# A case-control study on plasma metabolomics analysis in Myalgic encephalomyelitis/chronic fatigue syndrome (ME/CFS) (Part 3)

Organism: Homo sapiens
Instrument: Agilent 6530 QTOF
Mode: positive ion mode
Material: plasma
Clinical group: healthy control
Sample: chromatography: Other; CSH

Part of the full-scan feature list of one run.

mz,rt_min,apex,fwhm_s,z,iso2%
350.250,6.67,2.6e3,8,-,-
850.668,6.67,9.5e3,9,-,-
242.223,6.67,4.2e3,13,-,-
551.927,6.67,4.0e3,61,-,-
269.250,6.67,2.8e3,11,-,-
254.243,6.67,2.5e3,3,-,-
302.147,6.68,3.1e3,7,-,-
238.207,6.68,2.8e3,3,-,-
714.585,6.68,2.7e3,5,1,-
1146.323,6.69,3.8e3,5,1,-
592.952,6.69,2.8e3,5,-,-
824.652,6.70,9.0e3,8,1,-
938.547,6.70,7.7e3,3,1,72
300.148,6.70,5.7e3,20,-,-
200.075,6.70,5.0e3,27,-,-
695.144,6.71,5.5e3,68,-,-
878.677,6.71,4.8e3,6,-,-
919.639,6.71,4.6e3,8,1,-
275.276,6.71,4.4e3,64,-,-
775.659,6.71,4.2e3,5,1,-
205.190,6.71,4.1e3,5,-,-
230.140,6.71,3.5e3,10,-,-
199.173,6.71,3.3e3,26,-,-
214.091,6.71,3.0e3,2,-,-
851.667,6.72,7.0e3,8,-,-
228.104,6.72,3.8e3,5,-,-
1315.490,6.72,3.5e3,5,1,70
559.952,6.72,3.5e3,5,-,-
730.570,6.72,3.1e3,6,-,-
998.505,6.72,3.1e3,5,-,-
480.395,6.72,3.7e3,27,-,-
381.285,6.72,2.9e3,16,-,-
972.736,6.72,2.7e3,5,1,-
996.503,6.72,2.4e3,6,-,-
730.581,6.73,3.6e3,7,1,-
153.135,6.74,3.9e3,4,-,-
350.256,6.74,3.3e3,5,-,-
1602.344,6.75,6.1e3,5,-,-
780.590,6.75,5.6e3,6,1,-
352.245,6.75,4.3e3,4,-,-
826.664,6.75,4.0e3,6,1,-
464.375,6.75,3.7e3,21,-,-
812.651,6.75,3.6e3,4,-,-
230.136,6.75,3.5e3,5,-,-
239.146,6.75,2.8e3,3,-,-
1603.323,6.75,2.6e3,4,-,-
953.577,6.75,2.5e3,15,-,-
393.288,6.75,2.5e3,5,-,-
786.605,6.76,3.9e3,5,-,-
551.509,6.76,2.9e3,2,-,-
385.332,6.76,2.5e3,5,2,-
1626.353,6.77,4.5e3,4,1,76
228.107,6.77,3.5e3,12,-,-
352.250,6.77,3.5e3,24,-,-
1011.541,6.77,2.5e3,14,-,-
893.625,6.77,9.0e3,11,1,41
553.457,6.77,6.2e3,5,1,-
868.614,6.77,4.3e3,8,-,-
206.089,6.77,3.8e3,11,-,-
1600.340,6.78,9.0e3,4,1,-
138.125,6.78,4.8e3,20,-,-
413.266,6.78,3.6e3,3,-,-
951.584,6.78,3.1e3,9,1,-
136.064,6.78,3.0e3,15,-,-
368.278,6.78,2.6e3,3,-,-
592.946,6.78,2.5e3,15,-,-
1574.323,6.79,5.5e3,5,1,66
791.651,6.79,5.5e3,8,-,-
195.121,6.79,4.8e3,3,-,-
531.476,6.79,4.6e3,5,1,-
419.346,6.79,4.4e3,6,1,-
825.647,6.79,3.4e3,5,-,-
664.462,6.79,2.8e3,21,-,-
881.620,6.79,2.4e3,6,-,-
867.609,6.80,7.8e3,7,-,-
165.112,6.80,4.2e3,45,-,-
178.121,6.80,3.9e3,14,-,-
926.571,6.80,3.0e3,5,-,-
151.099,6.80,2.6e3,7,-,-
162.122,6.80,2.5e3,5,-,-
817.663,6.81,6.8e3,6,-,-
869.609,6.81,3.8e3,7,-,-
826.678,6.81,3.4e3,5,1,-
1289.477,6.81,2.5e3,9,1,108
205.188,6.82,4.8e3,22,-,-
551.627,6.82,2.8e3,21,-,-
818.654,6.82,2.4e3,3,-,-
925.569,6.82,3.7e3,8,-,-
606.970,6.82,3.1e3,18,-,-
533.907,6.82,2.8e3,19,-,-
390.281,6.82,2.5e3,4,-,-
200.074,6.83,3.1e3,11,-,-
254.243,6.83,2.6e3,5,-,-
787.230,6.83,2.3e3,5,-,-
839.697,6.84,4.5e3,7,1,-
912.532,6.84,4.4e3,5,1,83
852.662,6.84,3.8e3,12,-,-
219.206,6.84,3.2e3,53,-,-
176.138,6.84,2.5e3,7,-,-
123.089,6.84,2.3e3,4,-,-
642.597,6.85,4.7e3,5,-,-
350.259,6.85,4.3e3,9,-,-
520.885,6.85,3.6e3,17,-,-
303.307,6.86,5.5e3,32,-,-
940.546,6.86,4.5e3,8,1,-
785.230,6.86,3.4e3,5,1,-
551.503,6.87,6.3e3,6,-,-
763.220,6.87,2.9e3,5,-,-
586.539,6.87,7.8e3,5,1,-
938.549,6.87,6.0e3,8,-,-
628.582,6.87,4.9e3,5,1,-
951.576,6.87,2.8e3,5,-,-
643.601,6.87,2.7e3,6,-,-
493.411,6.88,4.4e3,4,-,-
302.145,6.88,3.0e3,10,-,-
242.118,6.89,3.0e3,2,-,-
816.687,6.90,9.6e3,4,-,-
877.659,6.90,5.0e3,5,1,-
300.146,6.91,5.4e3,6,-,-
633.486,6.91,4.1e3,5,1,-
413.269,6.91,3.6e3,13,-,-
559.946,6.91,3.4e3,12,-,-
548.920,6.91,3.1e3,4,-,-
748.039,6.91,2.9e3,47,-,-
178.124,6.91,2.5e3,4,-,-
188.055,6.91,7.2e3,134,-,-
566.945,6.92,3.2e3,30,-,-
238.209,6.92,3.1e3,9,-,-
595.528,6.93,4.3e3,4,-,-
552.432,6.93,3.5e3,5,-,-
214.089,6.93,3.0e3,7,-,-
1212.029,6.93,2.5e3,4,1,-
228.108,6.95,4.0e3,3,-,-
205.190,6.95,2.8e3,3,-,-
242.225,6.96,5.0e3,55,-,-
778.589,6.96,2.9e3,25,-,-
667.591,6.96,2.8e3,3,-,-
596.595,6.96,8.2e3,6,-,-
267.255,6.97,4.8e3,3,-,-
816.698,6.98,8.6e3,8,-,-
659.504,6.98,2.4e3,6,-,-
603.534,6.99,7.8e3,6,1,-
810.678,6.99,5.4e3,6,-,-
597.598,6.99,4.7e3,6,-,-
254.244,6.99,3.1e3,3,-,-
166.101,6.99,3.0e3,6,-,-
621.553,6.99,2.8e3,5,-,-
544.922,6.99,2.4e3,2,-,-
694.632,7.00,1.2e4,5,1,-
680.616,7.00,9.2e3,6,-,-
790.682,7.00,7.8e3,8,-,-
604.534,7.00,4.3e3,3,-,-
752.565,7.00,3.2e3,35,-,-
817.701,7.01,3.0e3,6,-,-
594.580,7.01,6.1e3,6,1,-
811.677,7.01,3.8e3,8,1,-
829.703,7.02,3.1e3,14,-,-
784.663,7.03,8.3e3,6,1,-
138.906,7.03,3.1e3,14,-,-
832.659,7.03,2.7e3,4,1,-
663.458,7.04,3.6e3,4,-,-
352.246,7.04,3.1e3,8,-,-
806.649,7.05,5.4e3,6,1,-
300.150,7.05,5.1e3,9,-,-
258.099,7.05,3.5e3,21,-,-
791.678,7.05,2.9e3,9,-,-
576.569,7.05,2.8e3,7,-,-
352.107,7.05,2.4e3,6,-,-
778.590,7.06,2.8e3,4,-,-
464.380,7.06,2.7e3,3,-,-
369.349,7.06,2.7e3,8,-,-
664.585,7.06,2.4e3,4,-,-
529.462,7.08,2.4e3,6,-,-
698.629,7.09,4.0e3,6,-,-
902.699,7.09,2.9e3,6,-,-
300.145,7.10,6.3e3,24,-,-
602.581,7.10,2.6e3,6,-,-
390.281,7.10,2.6e3,5,-,-
646.612,7.11,7.3e3,5,1,-
236.166,7.11,6.9e3,22,-,-
628.565,7.11,3.9e3,6,1,-
882.625,7.11,3.0e3,6,1,-
986.504,7.11,3.0e3,6,1,-
939.576,7.11,2.8e3,7,-,-
690.650,7.11,2.5e3,5,-,-
533.907,7.11,2.4e3,17,-,-
668.604,7.11,3.8e3,4,-,-
866.656,7.11,3.6e3,8,-,-
664.613,7.11,3.3e3,3,-,-
984.507,7.11,2.7e3,7,1,-
707.703,7.11,2.7e3,5,-,-
907.642,7.12,4.7e3,8,-,-
621.596,7.12,3.9e3,3,-,-
778.604,7.12,2.5e3,6,-,-
926.547,7.13,9.6e3,8,1,72
138.126,7.13,5.2e3,33,-,-
620.595,7.14,5.7e3,6,1,-
881.624,7.14,4.7e3,7,-,-
205.190,7.14,4.3e3,8,-,-
200.073,7.14,3.8e3,9,-,-
